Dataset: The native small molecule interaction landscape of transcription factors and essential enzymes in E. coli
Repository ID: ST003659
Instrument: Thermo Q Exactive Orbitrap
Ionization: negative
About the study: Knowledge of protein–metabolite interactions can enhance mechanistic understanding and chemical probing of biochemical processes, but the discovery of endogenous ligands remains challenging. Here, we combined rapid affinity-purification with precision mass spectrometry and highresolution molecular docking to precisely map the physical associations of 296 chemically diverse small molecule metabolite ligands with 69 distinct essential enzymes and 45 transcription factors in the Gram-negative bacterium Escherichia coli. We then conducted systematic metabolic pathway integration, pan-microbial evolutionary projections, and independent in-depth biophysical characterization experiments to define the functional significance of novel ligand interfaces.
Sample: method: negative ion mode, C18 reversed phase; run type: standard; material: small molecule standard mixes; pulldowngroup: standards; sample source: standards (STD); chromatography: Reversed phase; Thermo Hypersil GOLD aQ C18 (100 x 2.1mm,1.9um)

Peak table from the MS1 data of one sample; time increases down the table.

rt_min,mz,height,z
5.10,275.057,2.2e4,-
5.12,397.296,4.7e4,-
5.12,287.205,2.4e4,-
5.12,423.312,2.4e4,-
5.12,304.141,2.1e4,-
5.12,248.041,2.0e4,-
5.14,369.301,1.1e5,1
5.14,211.170,4.5e4,-
5.14,564.829,4.2e4,-
5.14,405.268,3.5e4,-
5.14,395.144,2.4e4,-
5.14,321.211,2.3e4,-
5.14,274.957,2.1e4,-
5.14,293.212,2.0e4,-
5.14,169.086,2.0e4,-
5.15,285.207,1.1e5,-
5.15,339.233,8.6e4,-
5.15,389.255,2.5e4,-
5.15,496.807,2.2e4,-
5.15,424.843,2.0e4,-
5.15,355.212,1.8e4,-
5.17,441.322,3.5e4,-
5.17,346.902,3.3e4,-
5.17,253.181,2.6e4,-
5.17,341.160,1.9e4,-
5.19,266.890,3.2e4,-
5.19,632.817,2.8e4,-
5.19,369.192,2.2e4,-
5.19,314.242,2.2e4,-
5.19,588.162,2.1e4,-
5.19,331.140,2.0e4,-
5.19,269.248,2.0e4,-
5.19,167.034,1.7e4,-
5.21,313.275,9.5e4,1
5.21,522.845,2.6e4,-
5.21,477.234,2.1e4,-
5.22,503.129,6.7e4,1
5.22,296.882,5.9e4,-
5.22,371.317,5.5e4,-
5.22,272.922,2.2e4,-
5.22,401.255,2.2e4,-
5.22,584.816,1.9e4,-
5.22,341.179,1.6e4,-
5.24,396.127,5.4e4,-
5.24,538.808,2.0e4,-
5.24,191.107,1.6e4,-
5.26,285.243,6.4e4,-
5.26,479.224,6.3e4,-
5.26,481.317,4.9e4,-
5.26,235.022,3.0e4,-
5.26,272.064,2.1e4,-
5.26,218.958,2.0e4,-
5.26,344.907,2.0e4,-
5.26,497.349,1.9e4,-
5.26,301.221,1.9e4,-
5.26,498.870,1.8e4,-
5.28,219.175,6.5e4,-
5.28,322.907,3.3e4,-
5.28,441.126,2.8e4,-
5.28,329.270,2.7e4,-
5.28,499.292,1.7e4,-
5.30,214.189,9.3e4,-
5.30,224.938,8.1e4,-
5.30,306.929,2.0e4,-
5.30,207.029,1.9e4,-
5.30,317.197,1.7e4,-
5.31,436.899,7.8e4,-
5.31,558.845,3.3e4,-
5.31,504.873,3.3e4,-
5.31,406.906,3.1e4,-
5.31,438.877,2.4e4,-
5.31,281.174,2.2e4,-
5.31,275.058,1.8e4,-
5.33,368.912,1.2e5,-
5.33,570.846,5.8e4,-
5.33,486.882,4.5e4,-
5.33,306.910,2.3e4,-
5.33,271.155,2.2e4,-
5.33,209.961,1.8e4,-
5.35,403.270,2.3e4,-
5.35,259.013,1.9e4,-
5.35,244.163,1.6e4,-
5.37,295.228,1.1e5,1
5.37,381.301,7.7e4,-
5.37,483.333,2.0e4,-
5.37,323.169,1.8e4,-
5.37,234.912,1.8e4,-
5.37,463.218,1.8e4,-
5.37,361.150,1.8e4,-
5.39,397.116,9.8e4,-
5.39,319.099,6.9e4,-
5.39,459.086,6.8e4,-
5.39,313.151,5.6e4,-
5.39,332.280,4.6e4,-
5.39,465.103,3.6e4,-
5.40,327.254,1.1e5,1
5.40,239.059,6.7e4,-
5.40,270.926,4.1e4,-
5.40,327.290,2.3e4,-
5.40,433.208,2.1e4,-
5.42,352.934,8.5e4,-
5.42,554.869,2.8e4,-
5.42,277.050,1.9e4,-
5.42,502.158,1.8e4,-
5.44,245.191,8.9e4,-
5.44,487.232,5.5e4,-
5.44,451.343,4.1e4,-
5.44,549.201,3.9e4,-
5.46,430.860,2.4e4,-
5.46,173.117,1.7e4,-
5.47,411.311,4.5e4,-
5.49,531.145,2.3e4,-
5.49,207.029,2.0e4,-
5.49,248.924,1.9e4,-
5.51,337.275,6.7e4,-
5.51,321.904,3.6e4,-
5.53,390.894,8.7e4,-
5.53,324.939,5.5e4,-
5.53,414.889,4.2e4,-
5.53,423.311,2.6e4,-
5.53,384.907,2.4e4,-
5.53,321.211,2.0e4,-
5.53,552.825,2.0e4,-
5.55,407.316,3.3e4,-
5.55,434.837,3.0e4,-
5.55,399.311,2.9e4,-
5.55,468.871,2.7e4,-
5.55,497.348,2.0e4,-
5.55,358.882,2.0e4,-
5.55,496.807,1.9e4,-
5.56,306.929,2.3e4,-
5.56,209.961,2.0e4,-
5.58,166.923,1.1e5,-
5.58,225.186,9.9e4,-
5.58,341.306,9.6e4,1
5.58,396.320,3.0e4,-
5.58,420.922,2.1e4,-
5.60,356.924,3.1e4,-
5.60,459.223,2.0e4,-
5.62,543.283,2.2e4,-
5.62,309.145,2.0e4,-
5.64,395.316,9.5e4,-
5.64,278.907,3.0e4,-
5.64,427.201,2.5e4,-
5.64,287.223,1.8e4,-
5.65,413.327,1.2e5,1
5.65,374.916,3.1e4,-
5.65,272.959,2.6e4,-
5.65,399.238,2.5e4,-
5.65,389.272,2.3e4,-
5.65,521.260,2.2e4,-
5.65,274.957,2.1e4,-
5.65,443.302,2.1e4,-
5.65,373.223,2.1e4,-
5.65,369.192,2.0e4,-
5.65,344.907,2.0e4,-
5.65,237.088,2.0e4,-
5.65,498.870,1.7e4,-
5.67,365.231,3.5e4,-
5.67,251.201,2.8e4,-
5.67,312.262,2.6e4,-
5.67,452.893,2.1e4,-
5.67,243.087,2.0e4,-
5.67,415.198,2.0e4,-
5.69,343.144,9.7e4,-
5.69,439.342,4.6e4,-
5.69,154.897,2.2e4,-
5.71,281.173,5.4e4,-
5.71,411.132,3.0e4,-
5.71,490.873,2.9e4,-
5.71,327.165,2.7e4,-
5.71,281.139,2.5e4,-
5.71,421.332,2.2e4,-
5.71,154.946,2.1e4,-
5.71,397.223,1.9e4,-
5.73,367.189,3.6e4,-
5.73,309.205,3.2e4,-
5.73,388.278,1.8e4,-
5.74,362.873,2.4e4,-
5.74,415.270,2.3e4,-
5.76,355.322,1.0e5,1
5.76,428.888,5.1e4,-
5.78,429.286,5.5e4,-
5.78,395.172,4.9e4,-
5.78,266.017,2.4e4,-
5.78,229.020,2.2e4,-
5.78,445.208,1.9e4,-
5.80,360.913,7.7e4,-
5.80,265.217,2.5e4,-
5.80,223.006,2.4e4,-
5.80,420.922,2.4e4,-
5.80,528.337,2.3e4,-
5.82,577.166,4.2e4,-
5.82,292.926,3.9e4,-
5.82,413.364,3.7e4,-
5.82,481.353,2.6e4,-
5.82,392.289,2.3e4,-
5.82,563.307,2.2e4,-
5.82,297.170,2.1e4,-
5.82,373.223,2.0e4,-
5.83,223.028,7.8e4,-
5.83,273.224,5.0e4,-
5.83,195.102,1.9e4,-
5.85,427.343,4.6e4,-
5.85,356.087,4.0e4,-
5.85,381.113,2.3e4,-
5.85,321.243,2.2e4,-
5.87,394.102,8.3e4,2
5.87,301.217,4.3e4,-
5.87,502.825,2.4e4,-
5.87,306.941,2.2e4,-
5.87,409.163,1.9e4,-
5.89,444.866,1.1e5,-
5.89,508.876,7.3e4,-
5.89,588.840,4.7e4,-
5.89,323.259,3.0e4,-
5.89,572.862,2.2e4,-
5.90,239.201,8.2e4,-
5.90,423.348,5.7e4,-
5.90,483.369,3.9e4,-
5.90,430.860,2.9e4,-
5.90,460.860,2.7e4,-
5.92,458.881,7.0e4,-
5.92,455.229,3.4e4,-
5.92,446.208,2.4e4,-
5.94,325.275,9.9e4,-
5.94,369.337,2.5e4,-
5.96,423.275,5.9e4,-
5.96,237.022,2.3e4,-
5.96,361.187,2.2e4,-
5.96,212.969,2.1e4,-
5.98,367.321,9.3e4,-
5.98,387.275,8.8e4,1
5.98,257.239,2.5e4,-
5.98,447.260,2.1e4,-
5.98,370.304,2.0e4,-
5.99,341.181,7.0e4,-
5.99,285.160,5.7e4,-
5.99,493.134,5.2e4,-
5.99,347.130,4.5e4,-
5.99,487.117,4.5e4,-
5.99,443.263,1.9e4,-
6.01,443.301,4.6e4,-
6.01,363.176,4.2e4,-
6.01,361.151,2.9e4,-
6.01,638.834,2.6e4,-
6.01,177.902,2.5e4,-
6.01,440.382,2.3e4,-
6.01,328.257,2.2e4,-
6.03,277.217,3.7e4,-
6.03,243.947,3.2e4,-
6.03,426.909,2.6e4,-
6.03,193.014,2.6e4,-
6.03,455.264,2.4e4,-
6.03,358.882,2.0e4,-
6.05,327.290,4.3e4,-
6.05,441.358,2.8e4,-
6.05,214.152,2.3e4,-
6.06,379.321,5.8e4,-
6.06,529.335,2.5e4,-
6.06,279.233,2.4e4,-
6.08,383.353,8.7e4,1
6.08,350.884,3.0e4,-
6.08,391.234,2.2e4,-
6.08,381.113,2.2e4,-
6.08,250.145,2.1e4,-
6.10,512.853,7.2e4,-
6.10,503.285,2.5e4,-
6.12,437.363,8.7e4,1
6.12,449.326,7.1e4,-
6.12,284.932,3.8e4,-
6.12,425.291,3.3e4,-
6.13,349.275,3.5e4,-
6.13,509.384,3.2e4,-
6.13,243.087,2.2e4,-
6.15,375.276,5.6e4,-
6.15,481.389,5.5e4,-
6.15,321.204,3.6e4,-
6.15,515.320,3.5e4,-
6.15,475.218,2.3e4,-
6.15,315.051,2.2e4,-
6.17,232.914,7.9e4,-
6.17,191.945,4.7e4,-
6.17,383.174,3.0e4,-
6.17,162.967,2.3e4,-
6.17,441.323,2.1e4,-
6.19,300.902,5.2e4,-
6.19,449.363,3.7e4,-
6.19,343.285,3.0e4,-
6.19,371.280,2.8e4,-
6.19,234.911,2.7e4,-
6.19,314.908,2.4e4,-
6.21,487.254,2.6e4,-
6.21,283.118,2.5e4,-
6.21,236.096,2.3e4,-
6.21,297.207,2.3e4,-
6.21,474.875,2.0e4,-
6.22,452.382,5.4e4,-
6.22,576.863,3.3e4,-
6.22,463.379,2.5e4,-
6.22,455.265,2.2e4,-
6.22,361.223,2.2e4,-
6.24,287.150,2.2e4,-
6.26,507.150,3.9e4,-
6.26,419.316,3.5e4,-
6.26,455.410,3.5e4,-
6.26,341.160,3.0e4,-
6.26,563.306,2.9e4,-
6.26,523.400,2.9e4,-
6.26,313.202,2.5e4,-
6.26,539.270,2.3e4,-
6.28,397.368,9.9e4,1
6.28,453.395,9.0e4,1
6.28,457.317,8.4e4,-
6.28,442.903,6.4e4,-
6.28,299.176,3.8e4,-
6.28,580.841,3.6e4,-
6.28,428.900,3.1e4,-
6.28,355.197,3.0e4,-
6.28,319.097,2.7e4,-
6.28,211.097,2.4e4,-
6.28,414.327,2.3e4,-
6.29,496.874,3.2e4,-
6.29,260.902,2.7e4,-
6.29,306.941,2.6e4,-
6.31,433.332,7.3e4,-
6.31,347.220,4.4e4,-
6.31,469.353,4.0e4,-
6.31,382.895,3.2e4,-
6.33,477.135,3.2e4,-
6.35,350.923,5.7e4,-
6.35,368.889,5.0e4,-
6.35,398.335,2.8e4,-
6.35,392.290,2.5e4,-
6.35,329.233,2.5e4,-
6.36,276.948,4.3e4,-
6.38,428.235,1.2e5,-
6.38,456.236,7.2e4,-
6.38,526.868,6.5e4,-
6.38,450.882,4.4e4,-
6.40,374.929,4.8e4,-
6.40,477.271,3.6e4,-
6.40,344.936,3.5e4,-
6.40,551.306,2.7e4,-
6.42,510.890,3.3e4,-
6.44,525.415,6.3e4,-
6.44,377.272,6.0e4,-
6.44,285.270,3.3e4,-
6.44,518.870,2.8e4,-
6.44,283.118,2.8e4,-
6.44,361.187,2.7e4,-
6.44,373.223,2.6e4,-
6.44,385.223,2.5e4,-
6.45,465.394,6.7e4,-
6.45,485.348,6.0e4,-
6.45,459.187,5.4e4,-
6.45,214.948,5.2e4,-
6.45,323.186,4.2e4,-
6.47,464.898,4.4e4,-
6.47,429.339,3.6e4,-
6.47,384.935,3.6e4,-
6.47,594.857,3.5e4,-
6.47,503.286,2.8e4,-
6.49,358.951,4.3e4,-
6.49,483.405,3.6e4,-
6.50,495.405,6.3e4,-
6.50,303.232,4.7e4,-
6.50,482.429,4.0e4,-
6.50,473.238,3.1e4,-
6.52,409.368,1.1e5,-
6.52,595.169,8.9e4,-
6.52,493.169,8.6e4,-
6.52,439.197,8.4e4,-
6.52,499.286,8.4e4,-
6.52,438.202,7.5e4,-
6.52,471.240,6.3e4,-
6.52,359.184,6.2e4,-
6.52,361.257,5.3e4,-
6.52,301.237,5.3e4,-
6.52,256.346,5.2e4,-
6.52,373.148,4.7e4,-
6.52,445.332,4.7e4,-
6.52,475.290,4.4e4,-
6.52,487.234,3.9e4,-
6.52,565.446,3.4e4,-
6.54,425.401,1.2e5,1
6.54,423.234,9.9e4,-
6.54,355.158,9.5e4,-
6.54,427.172,8.8e4,-
6.54,425.182,8.8e4,-
6.54,363.212,8.3e4,-
6.54,731.399,7.6e4,-
6.54,387.217,7.5e4,-
6.54,583.135,7.1e4,-
6.54,445.145,6.8e4,-
6.54,585.139,6.0e4,-
6.54,226.985,5.5e4,-
6.54,677.519,5.1e4,-
6.54,551.431,4.8e4,-
6.54,553.447,4.7e4,-
